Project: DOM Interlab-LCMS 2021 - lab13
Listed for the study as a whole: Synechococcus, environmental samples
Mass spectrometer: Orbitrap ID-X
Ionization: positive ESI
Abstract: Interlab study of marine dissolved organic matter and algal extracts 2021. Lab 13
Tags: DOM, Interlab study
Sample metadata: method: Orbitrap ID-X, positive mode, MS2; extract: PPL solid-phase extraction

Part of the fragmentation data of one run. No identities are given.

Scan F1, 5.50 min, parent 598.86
75.95	3
86.18	9
110.17	8
111.15	12
124.08	2
125.18	4
128.20	23
129.87	2
142.23	5
146.26	12
146.85	3
146.86	3
152.22	4
170.25	100
171.25	9
173.55	3
184.28	9
197.08	3
202.31	14
245.43	19
289.46	7
380.04	2
413.18	2
466.47	3
481.63	3
545.71	6
549.67	3
549.72	5
563.74	4
564.74	4
567.79	3
581.80	3
582.77	3
598.81	7
598.85	4

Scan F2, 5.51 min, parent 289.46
69.14	6
84.13	34
86.18	100
87.19	2
116.19	4
144.21	15
146.26	78
147.27	1
184.32	5
211.35	1
212.34	12
257.38	2
257.40	1
272.42	13
289.44	1
289.46	14

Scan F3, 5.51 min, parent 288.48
69.14	6
84.13	33
86.18	100
116.19	4
144.21	15
146.26	75
152.26	1
184.32	5
212.34	10
257.38	4
272.42	14
288.45	2
288.48	10
288.50	1
288.52	1

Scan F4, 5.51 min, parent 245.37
55.11	8
72.15	100
86.18	36
121.18	1
132.23	1
146.26	53
185.35	3
245.37	3
245.40	1
245.43	5

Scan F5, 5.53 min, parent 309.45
84.13	17
86.18	11
120.20	100
121.18	7
130.18	4
136.21	6
163.24	4
179.25	5
180.28	67
181.28	4
186.28	7
196.29	11
232.33	5
292.41	8
309.45	11
309.49	10

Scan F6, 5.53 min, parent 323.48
84.13	13
116.19	26
120.20	94
144.21	33
158.24	8
159.22	7
176.27	100
263.40	7
274.34	4
291.42	8
292.37	8
306.40	8
306.44	8
323.44	6
323.48	39
323.52	28
323.56	6

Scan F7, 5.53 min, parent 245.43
55.11	8
72.15	100
86.18	35
113.17	1
146.26	52
146.85	1
153.21	3
165.25	1
185.35	3
193.28	1
211.31	2
245.33	1
245.36	1
245.37	8
245.40	1
245.42	1
245.43	5

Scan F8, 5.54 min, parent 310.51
84.13	3
120.20	12
121.20	11
135.18	2
180.28	5
181.28	11
232.33	3
236.40	6
250.35	4
250.43	7
278.38	5
278.45	3
292.41	4
293.35	6
310.44	6
310.47	7
310.51	100
310.54	9

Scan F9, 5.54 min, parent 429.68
317.42	23
331.45	18
335.44	22
349.47	33
359.47	16
363.47	27
367.50	31
377.46	9
377.50	42
377.53	19
381.50	21
393.63	44
395.49	19
395.53	90
395.56	21
411.66	100
412.66	18
413.55	45
429.63	16
429.66	8
429.69	51

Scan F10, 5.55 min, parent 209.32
55.07	1
69.10	2
79.13	5
85.04	16
86.05	3
93.16	10
97.01	1
103.07	3
105.17	8
121.10	2
121.18	8
121.22	26
126.11	2
131.22	6
135.21	5
144.14	2
149.21	4
149.24	100
167.27	26
173.27	6
173.54	5
190.90	1
190.92	1
191.30	37
209.31	5
209.32	5
209.37	4

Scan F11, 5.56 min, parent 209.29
69.10	2
79.13	4
85.04	13
90.03	1
91.14	4
93.16	11
103.07	2
105.17	6
107.19	4
121.18	6
121.22	24
125.96	1
126.11	2
131.22	5
135.21	4
144.14	2
149.24	100
163.27	5
167.27	26
173.54	5
191.30	37
209.31	4
209.32	4

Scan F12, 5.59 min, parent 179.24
55.91	1
55.99	1
91.14	2
105.17	2
115.09	1
119.20	1
133.23	2
135.15	3
136.16	11
151.22	1
161.26	1
164.20	18
173.54	1
177.22	1
179.21	1
179.24	100
179.28	2
179.30	2

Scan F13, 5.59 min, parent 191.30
69.10	2
70.05	1
79.13	3
91.14	6
93.16	4
105.17	5
106.07	8
117.19	3
121.22	10
131.22	5
135.21	3
145.25	5
145.89	1
146.84	1
146.85	2
146.85	1
146.86	1
148.25	5
149.24	35
150.10	3
156.96	1
163.20	1
173.27	4
191.26	3
191.30	14
191.31	5
191.35	100

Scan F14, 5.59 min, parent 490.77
87.13	39
89.15	76
103.14	100
131.20	16
133.22	67
173.54	32
173.55	17
177.29	26
377.46	8
405.52	14
409.52	16
419.55	18
423.51	16
423.55	18
437.58	38
441.57	15
455.57	25
455.60	35
473.63	20
473.66	20
473.73	54
474.73	16
490.66	24
490.70	36
490.73	24
490.77	20

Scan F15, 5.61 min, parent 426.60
285.39	23
331.45	33
345.48	40
359.47	27
363.50	31
373.46	14
373.50	45
377.46	15
391.49	36
391.53	100
391.56	25
408.61	23
409.52	36
409.56	77
410.55	24
426.56	32
426.60	52
426.64	66

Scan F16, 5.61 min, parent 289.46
84.13	19
86.18	38
87.19	21
101.16	19
109.17	21
111.15	14
115.15	3
127.20	27
139.25	16
146.26	23
147.27	26
167.27	15
169.25	100
185.30	11
227.35	24
273.40	16
273.42	9

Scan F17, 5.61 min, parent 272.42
69.14	8
98.16	6
109.17	6
111.15	8
115.15	3
156.22	6
173.55	7
183.28	7
209.32	6
212.34	16
237.35	8
240.36	7
255.38	11
272.31	3
272.40	6
272.42	25
272.43	100
272.47	21

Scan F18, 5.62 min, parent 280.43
59.11	38
107.19	34
135.21	39
145.21	67
146.85	23
162.25	35
163.24	52
177.27	38
190.27	38
205.29	94
222.33	80
223.32	43
250.35	100
264.38	72
264.42	42
264.46	35
265.37	37

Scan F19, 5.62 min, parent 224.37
57.13	4
58.12	4
83.14	2
84.13	2
85.14	2
86.12	16
93.16	1
102.16	1
109.15	2
126.19	21
168.25	100
224.35	2
224.37	45

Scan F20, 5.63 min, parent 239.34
123.17	5
133.21	7
134.22	4
137.16	1
147.20	4
161.23	42
179.25	6
179.26	16
180.27	9
189.24	1
189.25	6
193.28	4
193.29	9
194.30	7
207.28	13
221.31	11
221.34	4
239.34	100
239.41	10

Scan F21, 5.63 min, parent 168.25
56.11	5
58.12	18
62.19	3
69.08	6
70.06	3
73.00	2
75.86	3
81.15	9
83.14	7
84.13	3
85.04	4
85.14	5
86.12	38
102.16	3
109.15	17
109.17	3
113.09	3
126.19	41
127.10	3
127.16	4
127.20	4
146.85	5
146.86	4
146.98	3
150.24	4
168.25	100
168.32	4
168.34	7

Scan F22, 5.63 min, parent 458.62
317.42	29
331.41	10
363.47	32
373.46	19
377.50	38
377.53	27
387.53	27
391.49	36
395.53	37
405.52	46
405.56	57
409.52	29
423.51	11
423.55	100
423.58	73
424.55	27
441.58	60
441.61	28
458.65	30
458.68	19
458.71	26

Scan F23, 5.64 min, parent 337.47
173.54	5
260.35	5
277.39	4
278.38	4
305.42	11
305.45	8
306.40	4
306.44	4
319.45	4
319.53	5
320.43	7
320.47	7
337.47	18
337.51	27
337.55	100
337.59	4

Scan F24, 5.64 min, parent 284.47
93.16	10
109.17	9
111.19	8
138.23	8
192.33	10
207.31	9
224.35	8
248.41	13
249.36	8
266.44	100
267.39	13
284.43	14
284.45	27
284.47	81
284.50	15
284.58	9

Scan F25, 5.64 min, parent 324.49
173.27	1
201.29	1
246.36	1
250.38	3
261.37	1
264.38	2
292.41	2
292.43	9
293.40	2
306.44	2
307.42	1
324.43	2
324.47	4
324.49	100
324.54	26
324.57	4

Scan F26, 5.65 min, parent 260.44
57.13	1
71.12	2
99.14	100
114.20	1
146.19	2
158.27	1
201.31	9
225.34	1
229.36	5
260.39	3
260.42	14
260.44	32
260.46	11

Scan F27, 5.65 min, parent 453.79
96.18	3
113.22	1
114.20	10
173.54	2
209.37	15
210.38	1
226.42	5
227.40	3
228.39	6
321.58	1
322.57	22
323.57	3
339.61	3
340.60	4
435.76	44
436.77	10
453.79	100
453.87	1

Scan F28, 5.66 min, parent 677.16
86.18	3
88.02	3
112.84	2
127.71	3
143.09	3
154.05	2
158.02	3
168.25	30
169.30	3
173.54	26
209.37	4
224.37	97
225.38	6
240.00	2
258.30	3
322.57	9
435.76	23
436.77	8
453.79	100
454.80	34
481.92	3

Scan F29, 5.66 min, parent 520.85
87.13	9
89.15	100
90.15	5
130.22	2
131.20	4
133.22	90
134.22	7
173.55	3
175.27	2
177.29	27
178.29	3
221.36	6
239.39	2
283.46	3
309.50	2
327.53	2
415.67	2
459.74	4
460.74	2
502.68	1
503.71	1
503.81	58
504.81	29
520.70	1
520.74	2
520.77	2
520.85	18

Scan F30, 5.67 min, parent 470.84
114.20	4
173.55	4
209.37	7
226.42	3
228.39	2
322.57	16
323.57	3
339.61	2
340.60	3
375.48	2
403.54	2
417.57	3
435.56	3
435.60	5
435.76	40
436.77	11
453.59	2
453.79	100
454.63	2
454.80	31
470.67	3

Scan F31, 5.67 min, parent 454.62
96.18	2
114.20	7
115.21	3
209.37	7
210.38	7
226.42	3
227.40	1
227.42	2
228.39	3
229.39	3
322.57	6
323.57	17
340.62	2
341.60	3
418.74	1
419.55	1
436.77	49
437.58	1
437.77	1
454.65	2
454.70	1
454.80	100

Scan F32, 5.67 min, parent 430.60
289.39	33
303.42	21
317.42	38
331.45	27
335.44	40
349.47	48
363.47	29
367.50	38
377.50	55
377.53	24
381.50	28
395.53	100
395.56	28
413.55	47
430.62	23
430.65	47

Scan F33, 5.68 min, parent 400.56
173.54	24
270.32	16
273.38	23
277.38	23
305.40	40
319.43	41
333.43	23
337.46	42
347.46	47
347.49	36
351.45	26
365.45	16
365.48	100
365.52	38
382.53	28
383.51	69
400.55	34
400.61	33

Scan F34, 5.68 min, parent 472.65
127.16	11
359.47	29
373.50	29
373.53	22
377.46	13
377.50	36
387.49	26
391.53	46
405.52	34
409.55	35
419.51	12
419.55	65
419.59	43
423.55	22
437.54	22
437.58	100
437.61	48
438.58	26
455.61	48
455.80	27
472.68	37

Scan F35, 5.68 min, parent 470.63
114.20	4
173.54	8
209.37	5
322.57	16
371.52	4
375.48	5
389.51	5
389.55	4
417.53	7
417.57	8
421.53	4
435.52	2
435.56	11
435.60	12
435.76	38
453.55	2
453.59	8
453.63	7
453.79	100
454.80	3
470.63	4
470.67	7

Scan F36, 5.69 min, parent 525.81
173.55	15
351.43	4
381.51	6
413.53	7
427.56	8
441.55	6
445.59	11
455.58	6
455.62	7
459.58	6
463.62	7
473.58	6
473.61	14
473.65	11
477.62	6
489.67	4
490.63	6
490.66	9
491.61	8
491.64	24
491.68	12
493.67	4
507.66	7
507.70	6
508.65	6
508.69	14
509.67	15
509.71	5
525.68	4
525.73	21
525.76	8
525.81	100

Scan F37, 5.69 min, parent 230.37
72.05	2
95.14	5
107.19	3
109.17	27
113.17	8
146.84	2
146.85	4
146.85	2
149.24	7
155.22	100
156.18	5
156.90	2
170.26	5
174.30	4
177.27	9
188.23	33
195.30	16
202.31	4
213.32	12
230.29	33
230.33	9
230.35	10
230.38	11
230.42	14

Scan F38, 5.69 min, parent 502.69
84.13	10
103.14	49
116.19	21
126.18	17
138.19	79
144.21	35
168.23	26
173.54	20
176.27	100
186.26	29
301.44	54
319.47	20
329.46	49
330.47	11
377.46	4
441.67	7
451.61	12
469.60	9
469.63	11
469.67	5
487.66	9
487.70	10

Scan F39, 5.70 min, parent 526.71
115.15	9
173.54	52
385.51	14
427.56	21
431.53	10
445.56	14
445.59	16
449.59	12
459.59	13
463.62	12
473.58	8
473.61	20
473.65	34
473.68	9
474.62	18
477.58	8
477.62	23
478.61	14
482.74	8
491.61	17
491.64	41
491.68	25
492.64	25
492.68	8
495.65	13
508.68	11
508.72	8
509.68	33
509.72	9
510.67	25
526.72	100
526.81	52

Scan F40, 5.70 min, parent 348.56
81.15	2
109.17	7
123.20	2
127.16	2
169.25	19
170.26	2
176.32	5
199.24	3
217.27	1
265.32	3
313.44	2
316.50	6
317.43	2
317.46	2
331.49	2
348.45	2
348.49	5
348.53	12
348.56	100
348.60	3
